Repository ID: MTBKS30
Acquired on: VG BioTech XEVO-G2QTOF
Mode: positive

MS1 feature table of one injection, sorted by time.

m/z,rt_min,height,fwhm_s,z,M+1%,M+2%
997.346,4.63,8.4e2,1,1,49,-
765.287,4.63,6.1e2,1,-,-,-
780.256,4.64,7.9e2,1,-,-,-
652.246,4.64,9.1e2,0,-,-,-
687.221,4.64,5.5e2,1,-,-,-
492.177,4.64,7.3e2,0,-,-,-
635.231,4.65,6.0e2,1,-,-,-
604.256,4.65,9.4e2,1,1,32,20
635.207,4.65,6.7e2,2,-,-,-
1279.427,4.65,4.5e2,2,-,-,-
687.219,4.66,1.4e3,1,-,-,-
1295.398,4.66,7.9e2,1,-,-,-
361.093,4.66,4.9e2,2,-,-,-
688.236,4.66,4.7e2,1,-,-,-
996.356,4.66,8.2e2,1,-,-,-
1297.445,4.66,5.6e2,2,-,-,-
687.225,4.66,1.0e3,1,1,55,-
1296.411,4.66,8.4e2,1,-,-,-
492.173,4.66,6.9e2,2,-,-,-
590.286,4.66,4.5e2,1,-,-,-
604.257,4.67,8.6e2,1,-,-,-
652.242,4.67,8.5e2,1,-,-,-
1295.441,4.67,7.1e2,2,-,-,-
1298.432,4.67,4.4e2,2,-,-,-
665.207,4.68,1.1e3,1,-,-,-
652.228,4.68,1.2e3,2,1,30,-
590.274,4.68,4.8e2,2,-,-,-
662.255,4.68,7.3e2,1,-,-,-
171.101,4.68,4.9e2,3,-,-,-
765.291,4.68,1.4e3,4,1,41,22
511.198,4.71,4.7e2,3,1,30,-
606.273,4.71,8.2e2,2,-,-,-
648.285,4.71,7.3e2,2,-,-,-
201.161,4.71,6.1e2,2,-,-,-
787.307,4.71,1.2e3,5,-,-,-
817.267,4.71,5.9e2,2,-,-,-
816.247,4.71,6.3e2,3,-,-,-
645.164,4.71,5.7e2,1,-,-,-
527.191,4.71,1.4e3,2,-,-,-
662.243,4.71,1.3e3,4,1,43,-
545.198,4.71,9.0e2,1,-,-,-
201.165,4.72,5.5e2,3,-,-,-
674.226,4.72,4.7e2,1,-,-,-
625.159,4.72,5.9e2,3,-,-,-
777.236,4.72,8.5e2,1,-,-,-
645.176,4.72,6.9e2,3,-,-,-
648.283,4.72,4.6e2,1,-,-,-
330.131,4.72,4.5e2,2,-,-,-
527.189,4.73,1.3e3,4,-,-,-
837.294,4.73,9.2e2,3,-,-,-
836.260,4.73,8.8e2,1,-,-,-
636.246,4.73,1.3e3,1,-,-,-
542.295,4.73,7.0e2,2,-,-,-
805.300,4.73,4.5e2,1,-,-,-
692.235,4.73,8.8e2,3,1,56,20
644.179,4.73,8.7e2,1,-,-,-
545.205,4.73,6.1e2,3,-,-,-
511.191,4.73,5.4e2,2,-,-,-
664.215,4.73,1.1e3,1,-,-,-
201.161,4.73,7.4e2,1,-,-,-
877.785,4.73,5.0e2,1,-,-,-
209.154,4.74,8.4e2,2,1,20,-
219.174,4.74,7.4e2,5,-,-,-
625.151,4.74,5.3e2,1,-,-,-
877.761,4.74,5.1e2,1,-,-,-
457.205,4.74,1.1e3,2,-,-,-
133.101,4.74,4.8e2,2,-,-,-
707.234,4.74,5.0e2,1,-,-,-
648.712,4.74,4.5e2,2,-,-,-
602.240,4.74,5.9e2,2,-,-,-
191.143,4.74,8.5e2,2,-,-,-
602.248,4.74,4.8e2,2,-,-,-
565.205,4.75,8.6e2,1,-,-,-
707.248,4.75,7.8e2,0,-,-,-
692.245,4.75,7.1e2,2,-,-,-
664.195,4.75,7.0e2,1,-,-,-
816.280,4.75,5.1e2,1,-,-,-
837.295,4.75,4.6e2,1,-,-,-
1342.214,4.75,4.5e2,1,-,-,-
163.040,4.75,4.4e2,1,-,-,-
565.212,4.75,8.6e2,2,1,35,-
636.239,4.75,6.0e2,1,-,-,-
662.253,4.75,5.9e2,1,-,-,-
315.602,4.75,5.2e2,3,-,-,-
611.179,4.75,5.1e2,1,-,-,-
687.225,4.75,4.9e2,2,-,-,-
1007.146,4.75,6.1e2,1,-,-,-
788.316,4.75,5.2e2,2,-,-,-
374.200,4.75,4.8e2,2,-,-,-
690.227,4.75,5.1e2,1,-,-,-
457.205,4.76,7.8e2,1,-,-,-
877.980,4.76,4.8e2,2,-,-,-
1006.651,4.76,9.1e2,3,-,-,-
251.138,4.76,6.9e2,3,-,-,-
1342.506,4.76,6.4e2,1,-,-,-
513.210,4.76,4.4e2,2,-,-,-
1341.529,4.76,1.3e3,3,3,139,-
819.282,4.76,4.5e2,2,-,-,-
664.203,4.76,7.2e2,1,-,-,-
806.320,4.76,6.1e2,2,-,-,-
1006.145,4.76,4.5e2,2,-,-,-
1342.867,4.77,8.4e2,2,-,-,-
778.269,4.77,7.5e2,1,-,-,-
822.308,4.77,7.2e2,1,-,-,-
1006.398,4.77,8.8e2,1,2,125,-
836.296,4.77,4.7e2,1,-,-,-
201.162,4.77,4.5e2,1,-,-,-
1342.534,4.77,1.1e3,2,1,24,-
787.318,4.77,5.6e2,1,-,-,-
643.175,4.77,5.0e2,1,-,-,-
822.320,4.77,4.8e2,1,-,-,-
818.291,4.77,7.3e2,1,-,-,-
1007.147,4.77,5.7e2,1,-,-,-
649.137,4.77,4.6e2,2,-,-,-
635.227,4.78,5.9e2,2,-,-,-
1341.190,4.78,5.3e2,2,-,-,-
662.253,4.78,6.7e2,1,-,-,-
780.256,4.78,6.6e2,1,-,-,-
822.307,4.78,4.8e2,1,-,-,-
652.222,4.78,1.3e3,2,-,-,-
635.243,4.78,4.4e2,1,-,-,-
527.196,4.78,6.9e2,1,-,-,-
1342.887,4.78,4.5e2,1,-,-,-
571.257,4.79,5.2e2,1,-,-,-
663.237,4.79,5.2e2,2,-,-,-
1342.549,4.79,6.4e2,1,-,-,-
1064.447,4.79,5.1e2,3,-,-,-
1297.395,4.79,9.3e2,1,-,-,-
649.155,4.79,7.1e2,1,-,-,-
631.215,4.79,1.1e3,1,-,-,-
665.218,4.79,4.6e2,1,-,-,-
527.191,4.79,7.5e2,3,-,-,-
1342.513,4.80,4.8e2,1,-,-,-
664.210,4.80,1.3e3,1,-,-,-
570.252,4.80,1.0e3,3,-,-,-
663.251,4.80,6.2e2,2,-,-,-
661.254,4.80,4.8e2,1,-,-,-
211.121,4.80,4.4e2,2,-,-,-
763.262,4.80,1.3e3,3,1,26,-
805.317,4.80,9.0e2,2,1,65,-
705.225,4.80,5.6e2,1,-,-,-
620.259,4.81,8.9e2,1,-,-,-
652.207,4.81,7.6e2,1,-,-,-
1230.425,4.81,6.6e2,2,-,-,-
1296.403,4.81,6.6e2,0,-,-,-
570.243,4.81,5.9e2,3,1,58,-
837.277,4.81,8.2e2,2,1,28,-
759.242,4.81,4.5e2,2,-,-,-
235.169,4.82,1.2e3,3,-,-,-
620.251,4.82,8.6e2,2,1,31,-
763.281,4.82,6.1e2,2,1,32,60
519.207,4.82,4.7e2,2,-,-,-
664.206,4.82,1.1e3,1,-,-,-
749.294,4.82,5.0e2,4,-,-,-
588.254,4.82,4.6e2,1,-,-,-
661.244,4.82,4.4e2,1,-,-,-
1337.423,4.82,1.3e3,2,1,79,-
765.289,4.83,1.1e3,2,1,39,21
672.211,4.83,8.8e2,2,-,-,-
570.258,4.83,4.7e2,1,-,-,-
211.131,4.83,5.4e2,1,-,-,-
449.230,4.83,4.9e2,2,1,31,-
818.266,4.83,1.1e3,1,-,-,-
805.319,4.83,6.7e2,2,1,55,-
693.219,4.83,5.2e2,0,-,-,-
519.203,4.84,5.7e2,1,-,-,-
693.231,4.84,4.7e2,1,-,-,-
678.229,4.84,4.5e2,1,-,-,-
765.278,4.84,4.5e2,1,-,-,-
787.306,4.85,1.2e3,2,1,40,11
816.251,4.85,5.7e2,2,1,30,-
562.412,4.85,5.1e2,1,-,-,-
692.209,4.85,6.1e2,1,-,-,-
820.290,4.85,6.1e2,2,-,-,-
219.173,4.85,4.7e2,5,-,-,-
662.237,4.85,5.2e2,1,-,-,-
491.169,4.86,1.0e3,2,-,-,-
1175.401,4.86,8.1e2,1,-,-,-
1175.391,4.86,1.1e3,1,1,35,-
816.265,4.86,5.5e2,1,-,-,-
1104.392,4.86,5.1e2,1,-,-,-
820.276,4.86,4.8e2,1,-,-,-
1295.433,4.87,8.0e2,1,1,47,-
819.272,4.87,1.1e3,2,-,-,-
1338.419,4.87,5.6e2,2,-,-,-
1297.403,4.87,5.4e2,1,1,45,-
818.251,4.87,5.4e2,1,-,-,-
649.151,4.87,5.9e2,2,-,-,-
836.259,4.87,4.8e2,1,-,-,-
632.208,4.87,6.3e2,3,-,-,-
837.300,4.87,4.6e2,1,-,-,-
1174.359,4.88,5.5e2,1,-,-,-
620.246,4.88,5.2e2,2,-,-,-
527.191,4.88,1.2e3,4,-,-,-
836.290,4.89,7.2e2,2,-,-,-
251.143,4.89,7.1e2,1,-,-,-
761.243,4.89,7.6e2,0,-,-,-
544.268,4.89,6.9e2,1,-,-,-
191.147,4.89,5.0e2,1,-,-,-
602.241,4.89,5.0e2,1,-,-,-
835.260,4.89,8.9e2,2,-,-,-
1174.380,4.89,8.3e2,0,-,-,-
634.236,4.89,4.9e2,1,2,43,-
819.280,4.89,6.9e2,1,-,-,-
1105.404,4.90,9.5e2,1,1,25,-
652.231,4.90,4.6e2,1,-,-,-
631.190,4.90,5.4e2,1,-,-,-
632.195,4.90,4.8e2,1,1,40,-
495.156,4.90,1.2e3,1,-,-,-
787.308,4.90,6.3e2,4,-,-,-
763.263,4.91,5.3e2,2,-,-,-
689.240,4.91,6.4e2,1,-,-,-
251.139,4.91,8.0e2,3,-,-,-
1106.433,4.91,4.7e2,1,-,-,-
609.169,4.91,4.5e2,1,-,-,-
549.119,4.91,9.5e2,2,1,35,-
133.101,4.92,1.2e3,2,-,-,-
690.221,4.92,5.4e2,1,-,-,-
1128.422,4.92,5.5e2,2,1,50,-
511.193,4.92,7.8e2,1,-,-,-
403.170,4.92,4.4e2,1,-,-,-
111.019,4.92,1.0e3,4,-,-,-
209.153,4.93,8.7e2,3,-,-,-
137.095,4.93,5.2e2,2,-,-,-
779.263,4.93,1.4e3,1,-,-,-
235.168,4.93,5.1e2,3,-,-,-
549.124,4.94,1.1e3,3,-,-,-
519.179,4.94,6.8e2,1,-,-,-
421.185,4.94,1.1e3,2,-,-,-
195.065,4.94,8.3e2,3,-,-,-
394.655,4.94,5.9e2,2,-,-,-
1104.414,4.94,5.5e2,1,-,-,-
350.150,4.94,7.2e2,3,-,-,-
717.307,4.94,8.5e2,2,-,-,-
455.200,4.94,4.8e2,0,-,-,-
251.140,4.95,6.8e2,2,-,-,-
699.287,4.95,4.8e2,1,-,-,-
618.217,4.95,4.5e2,1,-,-,-
519.180,4.96,4.7e2,1,-,-,-
457.202,4.96,5.8e2,1,-,-,-
631.267,4.96,5.3e2,2,-,-,-
837.273,4.96,9.9e2,2,-,-,-
203.178,4.97,5.8e2,3,-,-,-
251.136,4.98,7.6e2,1,-,-,-
221.188,4.98,5.7e2,3,-,-,-
630.202,4.98,5.5e2,1,-,-,-
354.189,4.98,1.2e3,2,1,28,-
778.248,4.98,9.2e2,1,-,-,-
336.176,4.99,8.8e2,1,1,32,-
340.210,5.00,1.0e3,2,-,-,-
779.257,5.00,1.0e3,1,-,-,-
336.180,5.00,8.8e2,3,1,32,-
627.186,5.00,4.5e2,1,1,50,-
322.200,5.00,4.5e2,2,-,-,-
1151.327,5.01,7.5e2,0,-,-,-
481.180,5.01,5.8e2,1,-,-,-
835.256,5.01,5.6e2,1,-,-,-
249.185,5.01,5.4e2,2,-,-,-
610.160,5.01,8.4e2,2,-,-,-
159.113,5.01,4.6e2,1,-,-,-
666.183,5.02,6.2e2,3,-,-,-
1401.421,5.02,4.8e2,1,-,-,-
779.260,5.02,1.3e3,2,-,-,-
529.202,5.02,9.7e2,1,-,-,-
1152.351,5.02,9.5e2,2,-,-,-
595.190,5.03,6.0e2,1,-,-,-
119.086,5.03,4.5e2,1,-,-,-
121.101,5.03,5.5e2,2,-,-,-
159.116,5.03,7.5e2,2,1,15,-
1251.299,5.03,6.8e2,1,-,-,-
145.101,5.03,6.7e2,3,1,17,-
1250.275,5.03,6.1e2,1,-,-,-
587.245,5.03,4.8e2,1,-,-,-
485.233,5.03,5.9e2,1,-,-,-
133.100,5.03,4.7e2,2,-,-,-
1153.322,5.03,5.5e2,1,-,-,-
175.148,5.04,5.9e2,2,-,-,-
1171.365,5.04,5.4e2,1,-,-,-
202.165,5.04,4.5e2,2,-,-,-
1152.335,5.04,1.2e3,4,1,54,-
1251.320,5.04,8.0e2,2,-,-,-
467.170,5.04,5.6e2,0,2,31,-
1169.362,5.04,1.4e3,1,-,-,-
586.246,5.04,1.3e3,3,-,-,-
344.149,5.04,7.0e2,2,-,-,-
237.184,5.04,6.6e2,3,-,-,-
498.229,5.04,5.2e2,1,-,-,-
479.205,5.04,6.2e2,2,-,-,-
466.672,5.05,6.8e2,1,-,-,-
596.189,5.05,4.8e2,3,1,58,-
1134.335,5.05,1.1e3,1,-,-,-
1251.300,5.05,4.9e2,1,-,-,-
581.200,5.05,4.6e2,1,-,-,-
587.245,5.05,4.6e2,1,1,58,-
610.164,5.05,5.5e2,1,-,-,-
243.102,5.05,6.4e2,2,-,-,-
547.205,5.05,4.5e2,1,-,-,-
1035.351,5.06,5.4e2,1,1,64,-
515.227,5.06,5.1e2,3,-,-,-
550.209,5.06,4.8e2,0,-,-,-
1152.346,5.06,1.2e3,1,-,-,-
1169.340,5.06,6.9e2,1,-,-,-
663.112,5.06,6.5e2,1,-,-,-
604.261,5.06,4.9e2,1,-,-,-
577.177,5.06,4.8e2,3,1,53,-
1231.292,5.06,8.4e2,2,-,-,-
362.098,5.06,9.0e2,1,-,-,-
1135.345,5.06,9.1e2,1,-,-,-
615.198,5.07,4.7e2,1,-,-,-
586.231,5.07,4.4e2,1,-,-,-
1121.375,5.07,6.7e2,1,-,-,-
610.152,5.07,6.7e2,3,1,28,-
749.291,5.07,1.3e3,1,1,51,22
643.192,5.07,4.9e2,1,-,-,-
1121.346,5.07,4.6e2,1,-,-,-
1035.363,5.07,8.3e2,2,-,-,-
649.288,5.07,8.1e2,2,-,-,-
1232.298,5.07,5.5e2,2,-,-,-
1122.374,5.07,4.6e2,1,1,57,-
550.199,5.08,9.8e2,2,-,-,-
726.388,5.08,4.7e2,1,-,-,-
642.194,5.08,9.5e2,1,-,-,-
1117.305,5.08,7.5e2,1,-,-,-
483.187,5.08,6.9e2,1,-,-,-
512.198,5.08,8.2e2,1,-,-,-
642.172,5.08,7.4e2,1,-,-,-
203.179,5.08,5.3e2,2,-,-,-
749.275,5.08,7.7e2,1,-,-,-
379.106,5.09,5.3e2,1,-,-,-
624.153,5.09,4.9e2,1,-,-,-
269.135,5.09,4.5e2,2,-,-,-
650.289,5.09,4.6e2,1,-,-,-
375.108,5.09,5.6e2,1,-,-,-
507.160,5.09,4.9e2,1,-,-,-
473.166,5.09,4.6e2,1,-,-,-
726.374,5.09,7.4e2,2,-,-,-
554.237,5.09,6.2e2,5,-,-,-
1020.363,5.10,8.8e2,2,-,-,-
1238.333,5.10,5.8e2,0,-,-,-
550.206,5.10,1.2e3,5,-,-,-
1118.322,5.10,5.5e2,3,-,-,-
643.180,5.10,4.9e2,2,-,-,-
507.167,5.10,4.7e2,2,-,-,-
623.141,5.10,1.5e3,3,-,-,-
591.138,5.10,7.9e2,2,-,-,-
1035.369,5.10,6.3e2,1,-,-,-
439.140,5.10,5.2e2,3,-,-,-
749.299,5.10,1.1e3,1,-,-,-
525.176,5.10,9.7e2,4,-,-,-
1117.301,5.10,7.3e2,1,-,-,-
333.095,5.10,7.2e2,2,-,-,-
1239.356,5.10,6.9e2,2,-,-,-
1134.350,5.11,5.1e2,1,-,-,-
1238.360,5.11,1.4e3,2,1,53,-
467.236,5.11,8.8e2,1,-,-,-
650.191,5.11,8.3e2,1,-,-,-
670.218,5.11,6.7e2,4,1,40,-
483.196,5.11,6.0e2,1,-,-,-
1140.385,5.11,4.7e2,1,1,86,-
663.120,5.11,8.8e2,1,1,33,-
624.148,5.11,6.3e2,2,-,-,-
1259.366,5.11,5.4e2,2,1,43,-
635.220,5.11,5.4e2,2,-,-,-
1035.356,5.12,4.4e2,1,-,-,-
507.162,5.12,5.7e2,1,1,53,-
1020.375,5.12,5.5e2,1,1,32,-
550.212,5.12,9.6e2,1,-,-,-
379.101,5.12,5.3e2,1,-,-,-
509.128,5.12,7.7e2,4,-,-,-
635.208,5.12,5.4e2,1,-,-,-
643.185,5.13,7.1e2,1,-,-,-
610.159,5.14,5.0e2,1,-,-,-
635.226,5.14,4.6e2,1,-,-,-
663.112,5.14,1.0e3,3,-,-,-
375.103,5.14,4.6e2,0,-,-,-
643.196,5.14,6.1e2,1,-,-,-
333.097,5.14,5.3e2,2,-,-,-
634.235,5.14,7.3e2,1,-,-,-
483.191,5.14,4.9e2,2,-,-,-
1019.391,5.15,5.9e2,1,1,61,-
818.272,5.15,5.8e2,1,-,-,-
643.180,5.15,5.8e2,2,1,45,-
1019.371,5.15,1.4e3,1,-,-,-
525.187,5.15,5.0e2,1,-,-,-
624.147,5.15,4.7e2,1,-,-,-
650.192,5.16,5.7e2,1,-,-,-
818.285,5.16,1.3e3,3,1,50,-
1020.355,5.17,4.8e2,1,-,-,-
611.181,5.17,4.7e2,1,-,-,-
650.173,5.17,6.9e2,2,-,-,-
177.054,5.17,8.8e2,3,-,-,-
537.217,5.17,7.3e2,3,-,-,-
634.208,5.17,5.9e2,1,-,-,-
643.190,5.17,6.5e2,2,1,38,-
819.290,5.18,6.3e2,1,-,-,-
473.160,5.18,8.1e2,1,-,-,-
590.136,5.18,6.0e2,1,-,-,-
201.164,5.18,1.1e3,6,-,-,-
1134.331,5.18,7.1e2,3,-,-,-
646.247,5.18,5.6e2,1,-,-,-
